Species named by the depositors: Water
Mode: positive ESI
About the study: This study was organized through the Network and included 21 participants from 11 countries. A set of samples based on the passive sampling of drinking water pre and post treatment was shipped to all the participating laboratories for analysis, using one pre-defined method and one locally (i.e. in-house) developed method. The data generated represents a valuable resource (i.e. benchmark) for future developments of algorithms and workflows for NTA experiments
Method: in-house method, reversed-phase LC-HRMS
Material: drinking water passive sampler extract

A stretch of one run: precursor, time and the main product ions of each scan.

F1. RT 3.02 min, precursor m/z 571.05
> 225.049 <21>
> 269.045 <26>
> 287.054 <83>
> 315.066 <124>
> 316.069 <27>
> 317.058 <47>
> 331.046 <999>
> 332.048 <83>
> 333.044 <21>

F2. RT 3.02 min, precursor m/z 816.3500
> 331.046 <49>
> 353.021 <34>
> 353.026 <36>
> 645.101 <70>
> 645.108 <67>
> 647.096 <999>
> 648.100 <132>
> 649.094 <37>
> 655.081 <33>
> 661.084 <407>
> 662.081 <60>
> 662.092 <58>
> 669.075 <165>
> 670.077 <29>
> 683.044 <30>
> 683.063 <53>
> 683.074 <40>
> 685.042 <173>
> 686.042 <38>
> 691.055 <43>
> 699.035 <88>
> 699.050 <52>

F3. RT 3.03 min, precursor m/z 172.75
> 56.049 <999>
> 56.964 <439>
> 58.027 <55>
> 58.062 <36>
> 60.044 <200>
> 70.064 <153>
> 74.059 <215>
> 81.995 <109>
> 84.958 <40>
> 86.059 <484>
> 88.037 <104>
> 90.028 <34>
> 97.077 <68>
> 98.024 <31>
> 102.053 <123>
> 112.022 <81>
> 114.053 <177>
> 125.983 <57>
> 129.063 <47>
> 132.065 <253>
> 139.085 <35>
> 160.059 <33>

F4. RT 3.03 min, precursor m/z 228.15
> 56.048 <418>
> 58.065 <21>
> 60.043 <72>
> 60.045 <53>
> 70.064 <24>
> 72.079 <23>
> 74.059 <143>
> 86.059 <175>
> 88.038 <89>
> 102.055 <327>
> 114.053 <193>
> 116.068 <132>
> 132.065 <999>
> 133.067 <42>
> 143.077 <25>
> 143.082 <21>
> 160.059 <527>
> 161.065 <27>
> 188.075 <36>
> 188.079 <34>
> 189.079 <24>
> 189.085 <35>

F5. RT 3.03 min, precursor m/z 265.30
> 56.048 <75>
> 60.042 <49>
> 60.045 <31>
> 72.080 <34>
> 74.057 <65>
> 86.059 <123>
> 88.038 <110>
> 102.052 <74>
> 102.055 <39>
> 104.070 <34>
> 114.053 <145>
> 114.059 <37>
> 130.085 <103>
> 130.088 <71>
> 132.065 <955>
> 133.062 <38>
> 133.067 <60>
> 160.059 <999>
> 161.060 <45>
> 161.064 <53>
> 161.067 <38>
> 255.138 <32>

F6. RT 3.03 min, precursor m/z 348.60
> 109.990 <163>
> 110.026 <146>
> 124.005 <254>
> 126.021 <161>
> 128.000 <252>
> 137.036 <207>
> 163.051 <509>
> 165.031 <139>
> 179.046 <141>
> 181.062 <516>
> 195.042 <191>
> 207.044 <999>
> 225.053 <983>
> 243.063 <159>
> 251.031 <413>
> 251.036 <357>
> 269.042 <899>
> 287.054 <929>
> 331.045 <616>
> 337.057 <460>
> 339.032 <145>
> 339.037 <178>

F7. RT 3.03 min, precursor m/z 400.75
> 163.051 <65>
> 181.062 <68>
> 207.038 <118>
> 207.042 <159>
> 225.051 <171>
> 225.055 <151>
> 225.061 <80>
> 251.031 <88>
> 269.001 <140>
> 269.044 <187>
> 287.054 <253>
> 287.061 <159>
> 287.065 <85>
> 331.045 <638>
> 332.047 <61>
> 355.002 <999>
> 355.007 <655>
> 355.997 <71>
> 356.005 <87>
> 373.008 <91>
> 373.016 <67>
> 393.056 <69>

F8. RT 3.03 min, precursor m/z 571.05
> 269.042 <23>
> 287.051 <104>
> 315.064 <127>
> 316.066 <35>
> 317.058 <58>
> 331.045 <999>
> 332.050 <94>

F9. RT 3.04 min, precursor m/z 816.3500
> 331.043 <64>
> 645.097 <52>
> 645.104 <59>
> 647.092 <999>
> 648.096 <149>
> 649.093 <34>
> 649.101 <37>
> 655.088 <33>
> 661.080 <369>
> 662.081 <56>
> 662.088 <65>
> 669.067 <153>
> 669.074 <154>
> 670.077 <31>
> 683.055 <50>
> 683.062 <50>
> 683.070 <41>
> 685.038 <209>
> 686.049 <37>
> 691.055 <46>
> 699.027 <82>
> 699.038 <94>

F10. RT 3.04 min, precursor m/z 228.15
> 56.048 <454>
> 58.063 <23>
> 60.043 <70>
> 70.064 <30>
> 74.059 <148>
> 86.059 <181>
> 88.038 <97>
> 102.053 <342>
> 104.069 <23>
> 114.052 <181>
> 116.070 <114>
> 132.065 <999>
> 133.067 <51>
> 133.072 <21>
> 143.080 <24>
> 160.060 <467>
> 161.060 <26>
> 188.077 <29>
> 188.081 <27>
> 189.085 <38>
> 189.091 <24>

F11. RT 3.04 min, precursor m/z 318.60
> 132.063 <20>
> 138.052 <28>
> 154.010 <31>
> 182.042 <600>
> 183.045 <25>
> 213.044 <55>
> 239.064 <65>
> 257.075 <373>
> 258.078 <24>
> 271.052 <28>
> 315.056 <43>
> 315.084 <999>
> 315.094 <720>
> 315.111 <277>
> 316.051 <42>
> 316.066 <162>
> 316.079 <264>
> 317.073 <115>

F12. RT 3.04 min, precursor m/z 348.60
> 109.990 <113>
> 124.005 <176>
> 126.019 <136>
> 128.000 <233>
> 137.036 <138>
> 137.040 <132>
> 138.019 <107>
> 151.052 <143>
> 163.053 <461>
> 179.048 <130>
> 181.062 <410>
> 183.041 <118>
> 195.044 <123>
> 207.044 <999>
> 225.055 <762>
> 243.066 <113>
> 251.033 <338>
> 269.042 <764>
> 287.054 <837>
> 331.045 <482>
> 337.060 <385>
> 339.037 <131>

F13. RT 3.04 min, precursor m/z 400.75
> 124.004 <47>
> 127.997 <46>
> 160.057 <57>
> 163.055 <65>
> 181.060 <89>
> 207.044 <190>
> 225.051 <204>
> 243.066 <50>
> 251.029 <104>
> 268.998 <160>
> 269.044 <205>
> 287.054 <318>
> 311.013 <95>
> 331.045 <728>
> 332.050 <127>
> 339.022 <64>
> 355.005 <999>
> 356.003 <91>
> 357.039 <58>
> 373.014 <107>
> 385.028 <44>
> 393.064 <71>

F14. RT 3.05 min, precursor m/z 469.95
> 132.066 <120>
> 160.055 <218>
> 160.060 <290>
> 160.064 <187>
> 182.038 <249>
> 182.042 <339>
> 331.043 <153>
> 353.024 <703>
> 353.032 <999>
> 354.029 <178>
> 354.997 <304>
> 355.005 <408>
> 355.010 <256>
> 356.000 <111>
> 359.039 <127>
> 361.013 <139>
> 361.019 <152>
> 375.001 <264>
> 375.006 <348>
> 375.012 <447>
> 401.000 <108>
> 401.009 <156>

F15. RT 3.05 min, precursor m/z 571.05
> 269.040 <23>
> 287.054 <106>
> 293.093 <22>
> 315.071 <158>
> 316.071 <44>
> 317.058 <63>
> 331.045 <999>
> 332.047 <95>
> 333.043 <20>
> 335.040 <20>

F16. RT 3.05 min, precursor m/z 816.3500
> 331.045 <57>
> 331.050 <36>
> 645.104 <55>
> 645.111 <50>
> 647.096 <999>
> 648.099 <157>
> 649.097 <33>
> 655.088 <34>
> 661.080 <358>
> 662.084 <57>
> 662.099 <39>
> 669.078 <148>
> 670.077 <30>
> 683.059 <41>
> 683.066 <50>
> 685.041 <187>
> 686.037 <30>
> 686.045 <33>
> 691.055 <44>
> 691.062 <37>
> 699.035 <82>
> 699.046 <68>

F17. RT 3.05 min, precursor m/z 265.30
> 56.048 <41>
> 60.043 <48>
> 60.045 <45>
> 74.055 <37>
> 74.058 <45>
> 86.056 <69>
> 86.059 <124>
> 88.034 <40>
> 88.037 <58>
> 88.039 <45>
> 102.052 <46>
> 102.055 <41>
> 104.069 <36>
> 114.053 <130>
> 130.045 <37>
> 130.085 <58>
> 130.089 <36>
> 132.063 <999>
> 133.067 <61>
> 160.060 <730>
> 161.062 <48>
> 161.065 <37>

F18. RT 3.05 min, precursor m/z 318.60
> 132.065 <24>
> 138.051 <23>
> 154.009 <33>
> 182.042 <516>
> 183.047 <24>
> 213.046 <56>
> 239.061 <58>
> 257.073 <353>
> 258.073 <21>
> 258.078 <21>
> 271.052 <25>
> 315.056 <28>
> 315.079 <999>
> 315.086 <968>
> 316.054 <59>
> 316.064 <130>
> 316.079 <202>
> 317.073 <109>

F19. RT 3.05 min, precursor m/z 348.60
> 81.995 <146>
> 109.991 <129>
> 110.026 <136>
> 124.004 <270>
> 128.000 <250>
> 137.033 <130>
> 137.036 <171>
> 151.051 <144>
> 163.053 <466>
> 181.064 <524>
> 183.042 <160>
> 195.042 <172>
> 207.042 <931>
> 225.053 <999>
> 243.066 <159>
> 251.033 <385>
> 269.042 <808>
> 287.056 <899>
> 331.043 <490>
> 331.048 <502>
> 337.060 <417>
> 339.042 <126>

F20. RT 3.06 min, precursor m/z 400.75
> 160.060 <58>
> 163.051 <66>
> 181.060 <87>
> 207.046 <189>
> 225.049 <220>
> 225.057 <220>
> 243.059 <62>
> 251.029 <84>
> 269.001 <178>
> 269.047 <226>
> 287.054 <358>
> 288.056 <55>
> 311.010 <109>
> 331.045 <803>
> 332.047 <95>
> 355.005 <999>
> 356.005 <112>
> 357.034 <70>
> 373.014 <131>
> 375.039 <62>
> 385.031 <64>
> 393.059 <129>

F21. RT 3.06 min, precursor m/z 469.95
> 132.063 <174>
> 159.108 <102>
> 160.059 <626>
> 182.040 <368>
> 269.042 <99>
> 291.023 <111>
> 293.089 <120>
> 315.081 <118>
> 317.056 <189>
> 331.043 <136>
> 353.032 <999>
> 354.035 <151>
> 354.999 <368>
> 356.000 <105>
> 359.039 <138>
> 361.019 <215>
> 375.009 <342>
> 401.009 <178>

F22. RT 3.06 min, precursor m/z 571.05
> 269.047 <25>
> 287.056 <98>
> 315.066 <133>
> 316.066 <25>
> 316.071 <27>
> 317.061 <72>
> 331.045 <999>
> 332.047 <96>
> 333.046 <25>

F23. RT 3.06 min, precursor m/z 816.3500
> 331.043 <65>
> 353.024 <30>
> 645.104 <68>
> 647.092 <999>
> 648.092 <139>
> 648.099 <139>
> 649.086 <28>
> 649.097 <34>
> 655.080 <36>
> 655.095 <28>
> 661.080 <333>
> 662.088 <64>
> 662.095 <38>
> 669.074 <134>
> 683.051 <37>
> 683.059 <41>
> 683.066 <41>
> 685.038 <159>
> 691.055 <35>
> 691.062 <34>
> 699.031 <59>
> 699.038 <62>

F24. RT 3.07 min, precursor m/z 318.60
> 132.065 <26>
> 138.051 <22>
> 154.010 <31>
> 182.042 <557>
> 183.045 <21>
> 213.044 <65>
> 239.064 <57>
> 257.075 <338>
> 258.078 <20>
> 271.049 <30>
> 315.084 <999>
> 316.051 <44>
> 316.059 <82>
> 316.071 <121>
> 316.081 <238>
> 317.068 <87>
> 317.073 <110>
> 317.078 <97>

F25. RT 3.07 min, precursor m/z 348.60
> 56.964 <167>
> 110.026 <149>
> 124.005 <242>
> 128.002 <273>
> 137.036 <140>
> 137.040 <158>
> 151.053 <136>
> 163.053 <551>
> 181.064 <513>
> 195.040 <158>
> 195.044 <186>
> 207.044 <989>
> 225.055 <999>
> 243.061 <148>
> 243.066 <147>
> 251.033 <414>
> 269.044 <935>
> 287.054 <927>
> 331.045 <524>
> 337.057 <312>
> 337.062 <323>
> 337.068 <226>

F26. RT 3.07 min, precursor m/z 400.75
> 181.060 <82>
> 181.064 <139>
> 207.042 <172>
> 207.050 <92>
> 225.055 <160>
> 225.059 <127>
> 251.031 <92>
> 251.038 <76>
> 269.001 <141>
> 269.008 <90>
> 269.038 <156>
> 269.042 <204>
> 269.047 <175>
> 287.049 <239>
> 287.056 <356>
> 287.063 <143>
> 311.015 <101>
> 331.045 <779>
> 355.002 <999>
> 356.008 <114>
> 373.014 <112>
> 393.056 <90>

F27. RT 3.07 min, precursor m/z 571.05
> 269.042 <25>
> 287.054 <101>
> 315.071 <98>
> 316.069 <26>
> 317.061 <57>
> 331.045 <999>
> 332.047 <101>

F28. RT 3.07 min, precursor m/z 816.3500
> 331.043 <55>
> 353.024 <34>
> 645.108 <58>
> 647.096 <999>
> 648.096 <163>
> 649.093 <36>
> 649.101 <42>
> 649.108 <30>
> 655.084 <37>
> 655.095 <36>
> 661.084 <337>
> 662.088 <53>
> 669.074 <130>
> 670.073 <28>
> 683.055 <31>
> 683.066 <38>
> 685.038 <138>
> 685.045 <147>
> 686.041 <30>
> 691.055 <32>
> 699.031 <49>
> 699.038 <54>

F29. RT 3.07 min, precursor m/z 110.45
> 56.048 <772>
> 56.963 <360>
> 57.044 <51>
> 58.064 <999>
> 59.072 <329>
> 60.043 <117>
> 65.966 <51>
> 66.017 <49>
> 68.982 <318>
> 70.063 <61>
> 72.079 <55>
> 72.081 <60>
> 74.059 <271>
> 77.036 <47>
> 78.981 <51>
> 83.059 <50>
> 84.960 <683>
> 85.075 <46>
> 86.056 <81>
> 86.059 <114>
> 86.062 <92>
> 102.052 <51>

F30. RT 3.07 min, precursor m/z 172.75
> 56.049 <999>
> 56.964 <389>
> 58.029 <44>
> 58.063 <42>
> 60.043 <160>
> 60.045 <144>
> 70.064 <169>
> 74.059 <207>
> 81.995 <101>
> 83.058 <42>
> 83.060 <46>
> 84.960 <68>
> 86.059 <487>
> 88.038 <111>
> 97.074 <112>
> 102.054 <137>
> 112.021 <72>
> 114.052 <176>
> 125.986 <51>
> 129.064 <68>
> 132.063 <296>
> 160.059 <47>

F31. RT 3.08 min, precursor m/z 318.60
> 138.051 <22>
> 154.011 <25>
> 182.042 <489>
> 213.044 <61>
> 239.062 <43>
> 257.075 <286>
> 271.052 <37>
> 315.081 <999>
> 315.091 <816>
> 315.106 <386>
> 316.067 <99>
> 316.077 <185>
> 316.082 <219>
> 317.066 <66>
> 317.071 <92>
> 317.076 <101>

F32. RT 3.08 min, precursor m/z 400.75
> 163.055 <91>
> 181.062 <87>
> 181.066 <88>
> 207.042 <188>
> 207.048 <103>
> 225.049 <183>
> 225.053 <231>
> 251.040 <89>
> 268.999 <119>
> 269.008 <169>
> 269.042 <229>
> 269.047 <211>
> 287.051 <320>
> 311.008 <79>
> 311.015 <87>
> 331.046 <777>
> 332.045 <86>
> 332.050 <82>
> 355.005 <999>
> 356.006 <113>
> 373.008 <104>
> 373.014 <134>

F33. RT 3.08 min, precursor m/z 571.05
> 225.053 <28>
> 269.045 <37>
> 287.054 <115>
> 293.093 <21>
> 315.069 <204>
> 316.064 <40>
> 316.074 <42>
> 317.056 <80>
> 331.046 <999>
> 332.045 <88>
> 333.051 <22>

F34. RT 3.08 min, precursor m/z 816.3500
> 331.043 <61>
> 645.105 <46>
> 647.092 <999>
> 648.096 <153>
> 649.094 <40>
> 655.084 <33>
> 661.081 <269>
> 662.085 <43>
> 662.092 <42>
> 669.075 <129>
> 670.067 <25>
> 670.074 <24>
> 670.081 <23>
> 683.055 <33>
> 683.063 <33>
> 685.042 <160>
> 686.049 <30>
> 691.055 <32>
> 691.063 <31>
> 699.031 <64>
> 699.042 <64>
> 699.057 <27>

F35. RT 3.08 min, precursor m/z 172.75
> 56.048 <999>
> 56.964 <252>
> 58.028 <45>
> 58.063 <36>
> 60.044 <189>
> 70.063 <138>
> 74.060 <260>
> 81.995 <72>
> 83.059 <35>
> 84.958 <37>
> 86.059 <505>
> 88.038 <124>
> 97.075 <68>
> 102.052 <110>
> 112.021 <54>
> 114.053 <274>
> 125.985 <47>
> 129.064 <38>
> 132.063 <320>
> 139.085 <29>
> 160.059 <53>
> 166.026 <29>

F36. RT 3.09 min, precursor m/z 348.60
> 109.991 <116>
> 110.027 <126>
> 124.006 <189>
> 126.021 <116>
> 128.000 <239>
> 137.038 <163>
> 138.021 <137>
> 151.053 <127>
> 163.053 <510>
> 181.064 <521>
> 183.044 <144>
> 195.042 <135>
> 207.044 <999>
> 225.053 <984>
> 243.061 <125>
> 243.066 <136>
> 251.034 <441>
> 269.042 <908>
> 287.054 <878>
> 331.046 <439>
> 331.051 <362>
> 337.060 <246>

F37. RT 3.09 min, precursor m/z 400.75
> 163.053 <131>
> 181.062 <115>
> 207.042 <188>
> 207.048 <136>
> 225.049 <227>
> 225.055 <239>
> 269.003 <153>
> 269.038 <189>
> 269.045 <273>
> 287.051 <407>
> 287.058 <272>
> 311.010 <89>
> 331.046 <714>
> 331.058 <178>
> 332.043 <93>
> 332.048 <108>
> 355.005 <999>
> 356.003 <113>
> 356.008 <119>
> 373.006 <102>
> 373.014 <121>
> 373.019 <107>

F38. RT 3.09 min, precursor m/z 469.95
> 132.065 <230>
> 159.073 <118>
> 159.110 <140>
> 160.059 <735>
> 182.040 <440>
> 203.096 <97>
> 287.047 <105>
> 293.096 <122>
> 309.038 <92>
> 315.069 <138>
> 317.056 <161>
> 331.040 <160>
> 353.024 <999>
> 354.037 <170>
> 354.997 <291>
> 359.034 <91>
> 361.011 <171>
> 373.011 <112>
> 375.009 <206>
> 401.003 <111>
> 452.158 <92>

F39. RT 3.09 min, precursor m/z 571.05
> 160.059 <22>
> 269.045 <21>
> 287.054 <88>
> 293.096 <40>
> 315.069 <117>
> 316.074 <31>
> 317.053 <72>
> 331.043 <999>
> 332.045 <100>
> 333.046 <20>
> 335.037 <23>

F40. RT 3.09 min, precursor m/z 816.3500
> 331.043 <52>
> 645.101 <38>
> 647.092 <999>
> 648.096 <147>
> 649.101 <34>
> 655.081 <30>
> 661.077 <228>
> 662.085 <42>
> 669.068 <95>
> 670.077 <27>
> 683.055 <25>
> 685.042 <133>
> 686.049 <29>
> 691.052 <24>
> 699.042 <43>

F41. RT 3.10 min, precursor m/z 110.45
> 56.048 <728>
> 56.962 <342>
> 56.964 <368>
> 57.043 <64>
> 58.064 <999>
> 59.071 <285>
> 59.073 <261>
> 60.041 <59>
> 60.044 <132>
> 65.963 <58>
> 66.018 <51>
> 68.980 <363>
> 69.981 <66>
> 70.063 <57>
> 70.978 <82>
> 71.060 <56>
> 72.078 <54>
> 74.059 <321>
> 84.958 <681>
> 85.073 <66>
> 86.058 <114>
> 86.062 <63>

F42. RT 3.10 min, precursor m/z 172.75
> 56.048 <999>
> 56.964 <298>
> 58.028 <60>
> 58.063 <41>
> 60.043 <167>
> 70.063 <156>
> 74.059 <227>
> 81.997 <92>
> 83.059 <48>
> 84.957 <50>
> 84.960 <41>
> 86.059 <411>
> 88.038 <161>
> 97.075 <103>
> 102.052 <113>
> 102.055 <106>
> 112.022 <65>
> 114.054 <191>
> 125.985 <48>
> 129.065 <51>
> 132.065 <241>
> 160.057 <42>

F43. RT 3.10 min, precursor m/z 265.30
> 56.046 <26>
> 56.048 <51>
> 56.052 <27>
> 60.044 <25>
> 74.058 <74>
> 74.061 <29>
> 86.058 <59>
> 88.037 <120>
> 102.052 <33>
> 114.054 <106>
> 130.046 <26>
> 130.050 <28>
> 130.083 <70>
> 132.065 <999>
> 133.064 <25>
> 133.067 <49>
> 160.059 <902>
> 161.064 <41>
> 197.069 <24>
> 255.139 <27>
> 255.143 <25>
> 257.071 <29>

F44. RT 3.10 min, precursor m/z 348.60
> 124.006 <168>
> 126.021 <145>
> 128.000 <254>
> 137.036 <162>
> 138.019 <122>
> 151.053 <141>
> 163.053 <411>
> 179.047 <120>
> 181.062 <515>
> 183.042 <132>
> 195.045 <131>
> 207.042 <999>
> 225.053 <933>
> 243.061 <156>
> 243.066 <119>
> 251.031 <343>
> 269.042 <708>
> 287.054 <770>
> 331.043 <484>
> 337.058 <201>
> 337.063 <218>
> 339.037 <131>

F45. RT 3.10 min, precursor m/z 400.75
> 181.060 <77>
> 207.042 <153>
> 225.049 <169>
> 225.053 <216>
> 251.029 <82>
> 268.992 <74>
> 268.999 <127>
> 269.006 <98>
> 269.038 <208>
> 269.042 <258>
> 287.054 <420>
> 287.066 <100>
> 311.008 <77>
> 331.041 <818>
> 332.043 <72>
> 332.048 <79>
> 355.003 <999>
> 356.006 <129>
> 373.009 <120>
> 373.014 <89>
> 385.029 <92>
> 385.034 <63>

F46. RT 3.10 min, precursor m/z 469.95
> 132.062 <354>
> 158.100 <152>
> 160.057 <430>
> 160.061 <524>
> 160.068 <155>
> 182.040 <631>
> 317.058 <170>
> 331.038 <161>
> 331.043 <143>
> 353.021 <999>
> 353.029 <781>
> 353.043 <154>
> 354.030 <175>
> 354.997 <320>
> 355.003 <426>
> 355.010 <148>
> 361.014 <213>
> 361.019 <195>
> 361.027 <142>
> 374.993 <190>
> 375.001 <253>
> 375.010 <291>

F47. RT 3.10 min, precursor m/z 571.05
> 287.052 <83>
> 315.069 <135>
> 316.067 <34>
> 317.058 <76>
> 331.046 <999>
> 332.043 <82>
> 333.044 <23>

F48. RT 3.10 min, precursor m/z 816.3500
> 331.041 <57>
> 353.021 <23>
> 645.109 <48>
> 647.093 <999>
> 648.097 <149>
> 649.094 <35>
> 655.085 <31>
> 661.081 <251>
> 662.085 <45>
> 669.072 <114>
> 670.074 <25>
> 683.063 <25>
> 685.042 <112>
> 686.042 <26>
> 691.059 <22>
> 699.032 <36>

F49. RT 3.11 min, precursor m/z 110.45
> 56.048 <996>
> 56.963 <286>
> 56.968 <49>
> 57.043 <40>
> 58.064 <999>
> 59.071 <256>
> 60.040 <39>
> 60.043 <144>
> 68.980 <208>
> 69.985 <45>
> 70.062 <59>
> 71.060 <38>
> 72.079 <54>
> 72.081 <66>
> 74.059 <445>
> 78.984 <42>
> 84.958 <532>
> 85.072 <51>
> 86.057 <115>
> 86.059 <128>
> 102.054 <48>
> 102.056 <62>

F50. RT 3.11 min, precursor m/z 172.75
> 56.050 <999>
> 56.964 <287>
> 58.027 <54>
> 58.063 <37>
> 60.043 <202>
> 70.064 <168>
> 74.059 <222>
> 81.995 <67>
> 83.059 <39>
> 84.960 <34>
> 86.059 <545>
> 88.037 <108>
> 97.073 <67>
> 97.075 <71>
> 102.054 <139>
> 112.022 <55>
> 114.052 <237>
> 125.985 <40>
> 129.064 <54>
> 132.065 <324>
> 139.085 <33>
> 160.059 <52>

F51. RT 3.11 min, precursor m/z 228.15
> 56.048 <533>
> 60.043 <78>
> 70.064 <26>
> 72.080 <24>
> 74.059 <126>
> 86.059 <226>
> 88.038 <101>
> 102.054 <433>
> 104.067 <31>
> 114.052 <206>
> 116.068 <120>
> 132.065 <999>
> 133.064 <37>
> 133.067 <38>
> 143.079 <30>
> 160.059 <511>
> 161.058 <22>
> 161.062 <26>
> 188.073 <27>
> 188.079 <29>
> 189.081 <32>
> 189.087 <39>

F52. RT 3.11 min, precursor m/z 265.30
> 56.048 <98>
> 58.063 <28>
> 60.044 <48>
> 74.058 <80>
> 86.058 <178>
> 88.037 <120>
> 102.052 <51>
> 104.069 <63>
> 114.055 <164>
> 116.068 <37>
> 130.045 <36>
> 130.048 <45>
> 130.080 <66>
> 130.083 <91>
> 132.065 <999>
> 133.064 <67>
> 133.067 <60>
> 160.059 <974>
> 161.062 <35>
> 247.088 <28>
> 247.090 <28>
> 255.141 <28>

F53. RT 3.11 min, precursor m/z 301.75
> 56.048 <255>
> 60.044 <215>
> 74.059 <352>
> 86.059 <389>
> 87.062 <51>
> 88.038 <314>
> 102.054 <241>
> 104.069 <83>
> 114.054 <812>
> 115.057 <74>
> 132.067 <924>
> 132.070 <999>
> 133.067 <278>
> 134.068 <37>
> 160.061 <716>
> 160.064 <680>
> 160.078 <229>
> 161.062 <170>
> 162.063 <47>
> 247.092 <53>
> 293.096 <89>
> 294.099 <40>

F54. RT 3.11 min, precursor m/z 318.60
> 154.011 <21>
> 182.042 <371>
> 213.045 <63>
> 239.062 <38>
> 257.073 <246>
> 271.047 <30>
> 271.052 <40>
> 315.084 <999>
> 315.092 <903>
> 316.049 <26>
> 316.064 <88>
> 316.079 <218>
> 317.071 <89>
> 317.076 <77>

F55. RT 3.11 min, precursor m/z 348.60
> 109.990 <127>
> 110.025 <159>
> 124.006 <210>
> 126.020 <147>
> 128.000 <270>
> 137.038 <179>
> 151.053 <144>
> 163.053 <491>
> 179.047 <130>
> 181.064 <494>
> 183.044 <122>
> 195.043 <161>
> 207.042 <999>
> 225.053 <834>
> 243.064 <153>
> 251.029 <335>
> 251.034 <416>
> 269.045 <954>
> 287.054 <850>
> 331.048 <414>
> 331.056 <129>
> 337.058 <228>

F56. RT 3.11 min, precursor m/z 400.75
> 132.065 <60>
> 160.055 <63>
> 163.055 <72>
> 181.062 <107>
> 195.041 <76>
> 207.040 <201>
> 225.051 <269>
> 226.057 <67>
> 251.034 <114>
> 269.006 <166>
> 269.045 <277>
> 287.056 <317>
> 288.051 <67>
> 311.013 <92>
> 331.046 <795>
> 332.056 <109>
> 355.003 <999>
> 356.000 <113>
> 357.010 <62>
> 373.009 <140>
> 373.025 <104>
> 393.053 <95>

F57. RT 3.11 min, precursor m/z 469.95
> 116.068 <135>
> 132.062 <397>
> 159.071 <181>
> 159.112 <150>
> 160.059 <763>
> 161.060 <134>
> 182.040 <869>
> 203.102 <216>
> 247.092 <186>
> 315.079 <188>
> 317.051 <152>
> 331.038 <215>
> 353.021 <999>
> 354.030 <199>
> 355.000 <489>
> 356.011 <224>
> 359.040 <180>
> 361.014 <223>
> 375.010 <377>
> 401.003 <150>
> 452.152 <210>

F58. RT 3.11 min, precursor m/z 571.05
> 160.059 <23>
> 225.053 <23>
> 269.042 <23>
> 287.052 <96>
> 293.091 <24>
> 315.067 <254>
> 316.067 <53>
> 317.061 <153>
> 331.046 <999>
> 331.066 <26>
> 332.048 <107>
> 333.049 <26>
> 335.035 <23>

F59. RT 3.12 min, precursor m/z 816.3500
> 331.043 <62>
> 353.027 <26>
> 645.098 <39>
> 645.109 <34>
> 645.116 <31>
> 647.093 <999>
> 648.097 <154>
> 649.087 <31>
> 649.094 <40>
> 649.112 <23>
> 655.085 <41>
> 655.092 <31>
> 661.078 <217>
> 662.085 <41>
> 662.096 <33>
> 669.068 <90>
> 683.059 <27>
> 683.067 <21>
> 685.039 <125>
> 686.046 <26>
> 699.028 <34>
> 699.039 <31>

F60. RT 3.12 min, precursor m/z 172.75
> 56.048 <999>
> 56.963 <337>
> 58.028 <54>
> 58.064 <46>
> 60.044 <196>
> 70.064 <165>
> 74.059 <216>
> 81.995 <87>
> 84.958 <55>
> 86.059 <398>
> 88.038 <118>
> 97.075 <117>
> 102.054 <146>
> 112.022 <67>
> 114.054 <191>
> 125.985 <66>
> 129.064 <64>
> 129.067 <58>
> 132.063 <290>
> 142.070 <45>
> 160.059 <44>
> 166.026 <38>

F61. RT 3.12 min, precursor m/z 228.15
> 56.048 <604>
> 60.043 <72>
> 70.062 <35>
> 70.064 <35>
> 74.060 <146>
> 86.059 <205>
> 88.038 <98>
> 102.054 <577>
> 103.057 <25>
> 104.069 <28>
> 114.054 <187>
> 116.068 <163>
> 132.065 <999>
> 133.066 <35>
> 133.070 <35>
> 143.079 <36>
> 143.082 <29>
> 160.059 <634>
> 161.062 <34>
> 188.075 <35>
> 189.085 <65>
> 189.089 <32>

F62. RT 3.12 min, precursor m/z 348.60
> 110.027 <148>
> 124.007 <182>
> 126.021 <145>
> 128.000 <218>
> 137.038 <151>
> 151.053 <147>
> 163.053 <421>
> 181.064 <436>
> 183.040 <136>
> 183.044 <143>
> 195.043 <131>
> 207.043 <999>
> 225.055 <860>
> 243.064 <145>
> 251.034 <430>
> 251.043 <130>
> 269.043 <754>
> 287.054 <770>
> 331.046 <463>
> 331.051 <379>
> 337.055 <178>
> 337.063 <196>

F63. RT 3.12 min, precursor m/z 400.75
> 160.059 <93>
> 207.040 <222>
> 225.053 <372>
> 225.057 <215>
> 251.029 <110>
> 268.996 <112>
> 269.001 <175>
> 269.040 <314>
> 269.047 <250>
> 269.052 <122>
> 287.052 <357>
> 287.059 <374>
> 287.064 <255>
> 331.043 <893>
> 331.048 <830>
> 332.043 <94>
> 332.048 <120>
> 355.003 <999>
> 355.024 <112>
> 356.003 <103>
> 356.009 <110>
> 373.014 <123>
